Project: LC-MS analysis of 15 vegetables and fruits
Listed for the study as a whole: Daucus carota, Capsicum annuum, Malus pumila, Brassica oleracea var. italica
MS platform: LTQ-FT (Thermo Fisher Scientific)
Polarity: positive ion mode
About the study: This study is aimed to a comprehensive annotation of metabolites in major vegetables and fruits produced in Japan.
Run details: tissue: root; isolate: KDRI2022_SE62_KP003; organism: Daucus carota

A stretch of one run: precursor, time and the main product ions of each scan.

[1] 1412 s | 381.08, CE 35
mass;RelativeIntensity [%]
219.00;100
248.98;73
362.94;62
200.98;52
335.37;33
251.07;17
356.26;17
280.99;15
314.54;15
252.05;14
210.21;13
334.67;13
260.90;12
344.89;12
337.11;12
240.40;9
295.24;9
317.16;9
297.41;9
360.27;9
324.12;7
371.84;7

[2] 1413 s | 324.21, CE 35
mass;RelativeIntensity [%]
268.10;100
212.06;3

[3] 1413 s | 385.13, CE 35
mass;RelativeIntensity [%]
250.01;100
135.88;73
133.93;38
231.94;5
367.03;5

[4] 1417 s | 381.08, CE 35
mass;RelativeIntensity [%]
249.20;100
200.99;92
218.94;87
363.08;59
334.98;29
261.08;22
371.47;20
248.59;18
251.18;18
280.98;17
345.05;16
280.12;15
243.02;15
361.92;14
350.93;14
320.65;12
209.90;12
290.88;11
250.12;10
262.73;10
372.95;10
234.92;9

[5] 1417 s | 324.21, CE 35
mass;RelativeIntensity [%]
268.13;100

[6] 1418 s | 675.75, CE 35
mass;RelativeIntensity [%]
431.25;100
495.45;69
657.61;65
656.91;64
573.16;62
414.21;59
557.02;51
570.17;46
512.05;45
512.79;41
513.55;38
502.16;36
298.12;27
325.12;25
543.17;22
536.86;21
471.57;21
558.83;19
234.43;18
576.80;17
620.75;15
362.91;10

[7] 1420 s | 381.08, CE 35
mass;RelativeIntensity [%]
249.06;100
200.93;38
219.07;37
363.00;14
335.01;12
251.02;11
372.27;11
261.22;9
243.16;7
364.35;7
335.97;6
317.06;5
323.14;5
339.98;5
132.15;5
344.92;5
173.08;4
250.08;4
263.10;3
245.09;3
336.70;3
268.73;3

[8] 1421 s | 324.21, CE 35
mass;RelativeIntensity [%]
268.12;100

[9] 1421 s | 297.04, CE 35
mass;RelativeIntensity [%]
281.06;100
279.04;34
276.93;8
250.99;8
278.31;3

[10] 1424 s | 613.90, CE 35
mass;RelativeIntensity [%]
484.14;100
355.11;83
595.18;35
451.11;18
485.18;12
356.15;8
593.78;6
569.15;5
409.08;4
441.99;4
568.10;4

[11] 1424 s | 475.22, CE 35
mass;RelativeIntensity [%]
245.16;100
294.16;45
294.96;29
417.30;22
457.07;22
312.94;12
416.09;12
458.37;11
346.12;9
246.14;8
206.12;8
327.90;8
359.88;7
344.92;7
357.02;7
326.29;5
395.07;5
429.26;5
301.96;5
277.00;5
311.07;5
439.04;5

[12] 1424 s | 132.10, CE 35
mass;RelativeIntensity [%]
85.86;100

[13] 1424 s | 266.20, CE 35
mass;RelativeIntensity [%]
131.91;100
248.04;18
85.86;7
220.13;6
250.89;3

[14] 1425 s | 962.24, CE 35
mass;RelativeIntensity [%]
564.33;100
473.07;95
625.41;67
620.00;57

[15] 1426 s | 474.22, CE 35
mass;RelativeIntensity [%]
311.95;100
456.06;34
289.14;28
324.50;25
294.00;24
325.12;21
293.28;20
306.74;19
258.89;9
162.91;8
420.48;8
396.33;7
162.02;7
342.97;7
369.13;6
245.07;6
271.17;6
145.05;6
211.12;5
184.95;4
429.98;4
358.30;4

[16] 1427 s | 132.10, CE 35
mass;RelativeIntensity [%]
85.86;100

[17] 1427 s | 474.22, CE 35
mass;RelativeIntensity [%]
245.12;100
457.22;56
312.84;54
294.46;47
407.26;37
290.08;36
194.99;25
342.41;24
293.49;23
357.21;22
310.25;21
405.21;20
275.27;19
335.37;19
311.61;18
438.96;17
156.02;15
415.99;15
295.14;14
341.39;11
411.04;10
228.09;9

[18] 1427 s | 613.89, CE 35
mass;RelativeIntensity [%]
451.08;100
484.23;91
355.09;67
569.21;20
595.24;15
452.07;13
485.33;12
356.20;7
407.05;7
589.90;7
550.36;4
409.26;4

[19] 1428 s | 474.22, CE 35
mass;RelativeIntensity [%]
311.84;100
294.06;84
288.72;32
324.96;29
456.05;20
293.36;19
342.79;18
389.23;15
258.22;12
285.20;10
163.03;8
276.26;8
284.09;7
289.38;7
354.27;6
229.98;6
384.70;6
242.17;4
396.02;4
444.16;4
367.77;3
443.23;3

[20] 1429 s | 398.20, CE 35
mass;RelativeIntensity [%]
131.96;100
380.22;6

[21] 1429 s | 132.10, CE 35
mass;RelativeIntensity [%]
85.85;100

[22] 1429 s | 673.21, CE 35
mass;RelativeIntensity [%]
444.19;100
655.40;92
555.40;87
541.93;71
629.41;68
498.31;57
321.38;49
558.29;44
607.11;43
357.44;37
536.48;35
560.82;33
610.41;33
636.92;28
442.05;28
530.26;21
575.73;19
526.07;12

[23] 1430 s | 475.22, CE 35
mass;RelativeIntensity [%]
458.36;100
449.36;53
456.79;53
312.87;45
245.15;40
460.90;38
453.82;35
325.88;33
324.99;29
295.15;29
344.27;27
289.53;27
358.03;26
311.73;22
439.25;20
194.83;19
429.15;18
231.10;18
294.10;17
356.93;17
326.93;16
300.13;15

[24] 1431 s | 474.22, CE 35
mass;RelativeIntensity [%]
311.77;100
293.98;80
324.95;56
288.78;20
258.39;8
163.00;7
429.04;7
307.07;7
465.30;6
259.05;6
343.92;6
457.60;5
383.32;5
342.77;5
460.47;5
392.66;5
466.04;4
144.77;4
178.91;4
257.69;3
456.22;3
172.26;3

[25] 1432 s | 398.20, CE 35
mass;RelativeIntensity [%]
131.95;100

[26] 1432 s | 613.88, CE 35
mass;RelativeIntensity [%]
451.20;100
483.99;47
355.04;30
452.23;14
569.32;13
595.27;9
407.16;7
485.22;6
538.42;5
356.24;4
596.30;3

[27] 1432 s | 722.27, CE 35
mass;RelativeIntensity [%]
410.91;100
392.98;43
559.97;28
230.92;24
374.76;17
410.28;15
560.58;7
588.21;4
212.96;4
356.96;4
428.52;4
665.39;3

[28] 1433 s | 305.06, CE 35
mass;RelativeIntensity [%]
264.06;100
287.01;79
164.99;35
205.01;19
286.23;18
281.59;17
263.35;17
288.93;14
269.19;13
202.98;12
242.95;8
216.89;8
274.32;7
247.93;7
284.84;6
258.64;6
161.27;5
259.25;5
289.97;5
132.20;5
107.01;5
276.97;5

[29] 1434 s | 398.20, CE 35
mass;RelativeIntensity [%]
131.90;100

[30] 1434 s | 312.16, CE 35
mass;RelativeIntensity [%]
131.99;100
270.88;10
294.44;6
293.65;4
291.93;3

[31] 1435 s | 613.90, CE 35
mass;RelativeIntensity [%]
451.11;100
484.19;95
355.12;36
595.19;18
452.18;17
485.22;12
569.35;10
356.26;7
407.20;6
482.09;5
570.37;4
596.08;3
408.45;3
466.27;3

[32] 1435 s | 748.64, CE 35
mass;RelativeIntensity [%]
673.39;100
734.89;85
617.02;77
466.08;72
650.21;59
555.89;55
615.55;51
656.71;48
468.94;47
500.21;44
617.87;36
446.60;19
730.15;17
688.91;14

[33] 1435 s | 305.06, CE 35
mass;RelativeIntensity [%]
263.91;100
286.54;44
287.25;32
165.01;26
205.06;12
184.92;12
106.86;10
259.01;9
131.87;8
289.08;8
281.25;6
204.24;6
261.11;6
269.18;5
177.38;5
217.32;5
275.17;5
249.13;4
225.01;4
215.07;4
242.98;4
281.87;4

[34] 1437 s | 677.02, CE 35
mass;RelativeIntensity [%]
627.74;100
515.47;31
658.31;22
505.41;15
633.06;12
617.23;12
558.81;10
659.46;8
639.27;8
479.60;7
335.22;7
485.29;6
622.53;4
559.89;4
476.06;3

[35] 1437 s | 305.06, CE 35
mass;RelativeIntensity [%]
263.92;100
287.19;62
165.08;22
286.44;15
204.99;14
281.61;11
269.17;9
106.94;6
131.89;5
245.20;5
204.01;5
227.96;5
259.21;5
276.90;5
179.27;4
243.04;4
261.12;4
110.99;4
187.17;3

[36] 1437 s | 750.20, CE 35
mass;RelativeIntensity [%]
618.82;100
714.01;50
684.48;50
605.82;47
601.01;46
728.49;38
616.52;38
603.47;27
619.50;22
491.70;20
732.88;19
621.27;15
730.09;15
659.82;12
318.07;8

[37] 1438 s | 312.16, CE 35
mass;RelativeIntensity [%]
131.91;100
294.13;8
270.99;3

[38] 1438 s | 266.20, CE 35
mass;RelativeIntensity [%]
131.91;100
85.87;9
248.08;6

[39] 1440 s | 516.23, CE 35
mass;RelativeIntensity [%]
205.04;100
385.13;74
398.10;25
366.92;24
396.90;21
277.93;18
335.93;17
493.49;13
307.82;11
313.00;10
498.17;9
381.95;8
212.94;8
418.45;7
441.30;7
427.30;7
395.87;7
353.99;5
293.68;5
351.47;5
186.99;4
481.07;4

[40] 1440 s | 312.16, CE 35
mass;RelativeIntensity [%]
131.99;100
293.88;9
270.76;7
303.03;5
181.06;5
264.79;3

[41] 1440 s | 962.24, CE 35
mass;RelativeIntensity [%]
917.94;100
786.57;38
905.79;30

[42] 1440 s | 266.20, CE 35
mass;RelativeIntensity [%]
131.92;100
248.16;8
85.96;7

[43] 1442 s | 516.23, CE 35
mass;RelativeIntensity [%]
205.05;100
385.17;34
398.03;30
336.17;28
186.95;12
397.05;9
294.08;9
451.77;7
353.64;6
450.14;6
498.39;5
467.72;5
367.17;5
341.03;4
418.49;4
278.25;4
420.20;4
361.09;4
387.02;3
330.86;3
427.59;3
345.29;3

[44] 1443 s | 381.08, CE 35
mass;RelativeIntensity [%]
248.98;100
219.09;15
200.90;14
243.08;14
363.18;13
371.85;7
261.03;5
359.37;5
173.07;4
335.19;4
131.88;4

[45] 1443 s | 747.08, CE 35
mass;RelativeIntensity [%]
615.63;100
702.48;26
510.23;26
517.47;21
656.30;19
484.88;16
372.76;9

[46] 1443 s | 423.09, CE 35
mass;RelativeIntensity [%]
261.08;100
243.02;98
305.00;65
291.10;57
404.31;29
260.12;29
286.87;22
292.07;21
377.21;20
398.08;19
131.94;18
333.02;16
323.15;14
414.12;14
374.57;14
171.21;12
296.19;11
274.01;11
175.19;11
276.96;11
405.27;11
241.30;10

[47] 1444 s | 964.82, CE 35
mass;RelativeIntensity [%]
945.42;100
905.36;31
453.03;15

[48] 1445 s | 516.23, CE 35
mass;RelativeIntensity [%]
204.95;100
353.61;44
336.06;39
498.20;31
398.07;23
367.07;18
330.76;13
294.06;12
313.34;11
385.05;9
186.85;9
470.46;8
348.71;8
337.30;8
277.03;7
307.97;7
222.68;7
349.34;6
466.59;5
475.20;5
485.55;5
245.09;5

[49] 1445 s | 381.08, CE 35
mass;RelativeIntensity [%]
248.96;100
243.06;21
219.06;18
200.96;12
363.11;12
345.32;10
260.98;9
250.09;9
201.98;6
316.77;6
131.95;5
172.97;5
290.59;4
334.77;3
297.13;3

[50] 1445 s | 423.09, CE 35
mass;RelativeIntensity [%]
261.08;100
242.91;64
379.15;59
377.11;58
305.01;44
404.97;44
291.07;28
260.05;23
275.22;23
413.33;20
304.36;20
320.76;19
170.99;19
349.61;13
374.56;12
351.08;10
370.15;10
231.17;10
258.93;8
357.07;8
201.01;8
336.75;7

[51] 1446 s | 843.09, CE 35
mass;RelativeIntensity [%]
578.23;100
474.48;44
602.15;22
580.67;22

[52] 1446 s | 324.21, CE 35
mass;RelativeIntensity [%]
268.13;100
211.98;3

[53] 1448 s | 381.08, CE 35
mass;RelativeIntensity [%]
249.10;100
243.07;33
219.09;25
201.01;20
260.96;13
250.23;13
363.30;11
297.19;8
335.08;8
248.49;7
362.69;6
371.65;5
172.81;4
267.08;4
262.97;4
360.73;3
132.15;3

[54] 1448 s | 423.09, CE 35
mass;RelativeIntensity [%]
261.03;100
304.74;77
200.97;64
377.13;62
405.26;48
379.23;47
243.00;46
404.55;33
291.12;31
259.98;29
387.16;21
400.46;16
178.97;15
170.95;13
172.07;11
357.06;10
348.18;10
291.93;9
378.14;9
278.95;8
293.30;8
323.19;8

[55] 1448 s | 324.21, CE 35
mass;RelativeIntensity [%]
268.13;100
212.05;4

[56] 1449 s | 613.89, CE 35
mass;RelativeIntensity [%]
484.15;100
355.07;49
595.26;26
485.15;23
498.29;16
595.99;15
451.17;12
482.60;10
356.03;8
421.26;5
471.79;5
452.37;4
433.19;4
402.58;4
481.79;4

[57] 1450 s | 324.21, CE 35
mass;RelativeIntensity [%]
268.13;100
211.99;4

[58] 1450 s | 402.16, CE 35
mass;RelativeIntensity [%]
204.96;100
222.76;43
366.94;41
384.82;26
384.15;12
348.64;12
330.78;10
239.89;10
186.91;10
313.06;9
221.99;9
383.34;5
393.65;5
126.90;5
318.74;4
342.77;4
138.98;4
366.16;4
144.97;3

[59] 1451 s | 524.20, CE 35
mass;RelativeIntensity [%]
182.02;100
164.93;27
505.88;5
361.83;5
344.39;3
314.26;3

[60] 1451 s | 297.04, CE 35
mass;RelativeIntensity [%]
281.11;100
278.91;58
136.02;31
280.15;12
276.92;7
